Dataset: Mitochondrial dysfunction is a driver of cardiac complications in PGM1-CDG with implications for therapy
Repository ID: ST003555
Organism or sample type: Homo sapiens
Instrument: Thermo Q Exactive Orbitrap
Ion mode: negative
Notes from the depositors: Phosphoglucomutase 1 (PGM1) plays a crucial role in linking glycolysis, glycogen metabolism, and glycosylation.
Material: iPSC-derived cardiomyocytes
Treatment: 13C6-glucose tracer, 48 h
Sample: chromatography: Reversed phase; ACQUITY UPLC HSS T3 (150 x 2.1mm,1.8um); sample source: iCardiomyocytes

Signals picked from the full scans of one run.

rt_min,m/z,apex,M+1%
1.03,225.024,5.8e5,-
1.03,650.968,5.0e5,-
1.04,381.005,2.1e6,11
1.04,529.039,1.1e6,-
1.04,552.991,8.5e5,25
1.04,627.016,7.1e5,28
1.04,611.042,6.1e5,-
1.04,366.033,5.1e5,-
1.04,405.005,4.8e5,-
1.05,447.035,4.1e6,19
1.05,463.009,3.1e6,18
1.05,478.983,1.0e6,19
1.05,977.016,9.7e5,31
1.05,545.013,9.1e5,26
1.05,367.029,6.2e5,-
1.05,716.997,5.6e5,-
1.05,560.987,5.4e5,22
1.05,568.966,5.3e5,-
1.05,732.970,4.5e5,-
1.06,828.987,3.6e6,28
1.06,715.038,3.6e6,20
1.06,895.015,2.2e6,26
1.06,307.027,8.7e5,-
1.06,709.018,5.1e5,33
1.07,567.007,1.5e7,15
1.07,551.033,1.1e7,16
1.07,649.010,9.8e6,19
1.07,500.978,8.4e6,12
1.07,582.981,8.2e6,15
1.07,418.974,7.3e6,10
1.07,731.012,6.7e6,20
1.07,664.984,6.6e6,16
1.07,238.994,5.8e6,7
1.07,633.036,5.7e6,19
1.07,746.986,4.8e6,18
1.07,813.014,4.4e6,22
1.07,336.970,4.0e6,10
1.07,910.989,2.4e6,25
1.07,680.957,2.4e6,16
1.07,797.040,2.0e6,22
1.07,598.955,2.0e6,17
1.07,762.959,1.7e6,22
1.07,516.952,1.6e6,14
1.07,388.984,1.4e6,11
1.07,926.962,1.3e6,29
1.07,992.989,1.0e6,32
1.07,879.042,8.9e5,-
1.07,434.948,8.8e5,-
1.07,634.994,7.3e5,17
1.07,389.030,7.1e5,-
1.07,821.000,6.4e5,-
1.07,951.989,4.5e5,51
1.07,844.961,1.5e6,27
1.07,1008.963,6.9e5,33
1.07,517.092,5.3e5,-
1.07,681.097,5.3e5,22
1.07,486.962,5.2e5,-
1.07,961.042,5.0e5,34
1.07,778.933,4.9e5,-
1.07,696.931,4.7e5,-
1.08,599.095,5.2e5,-
1.08,435.088,5.0e5,-
1.09,142.020,9.4e6,-
1.09,173.104,5.6e6,6
1.09,143.021,1.9e6,-
1.09,141.020,1.4e6,-
1.09,145.098,7.7e5,-
1.09,501.117,7.1e5,15
1.09,305.013,4.9e5,-
1.10,255.107,3.2e6,9
1.10,131.083,1.4e6,-
1.10,337.110,1.3e6,-
1.10,419.114,9.4e5,16
1.10,227.101,5.6e5,-
1.11,212.075,1.3e7,-
1.15,236.065,8.2e5,-
1.15,299.006,7.7e5,-
1.16,217.003,1.9e6,-
1.17,212.075,1.3e7,-
1.21,299.002,1.0e6,11
1.21,142.975,7.0e5,-
1.21,333.950,4.6e5,-
1.22,141.014,1.2e6,-
1.24,212.075,1.4e7,-
1.26,156.991,1.6e7,-
1.32,141.015,1.3e6,-
1.37,212.075,1.4e7,-
1.38,141.020,1.1e6,18
1.40,398.982,7.7e5,-
1.40,318.974,4.7e5,-
1.41,399.980,1.8e6,11
1.42,317.976,3.1e6,-
1.43,316.978,1.3e6,-
1.43,232.975,9.6e5,-
1.43,158.939,7.6e5,-
1.44,131.046,4.2e6,-
1.45,145.062,7.3e6,-
1.45,74.025,1.4e6,-
1.45,220.119,1.2e6,-
1.45,377.055,6.3e5,-
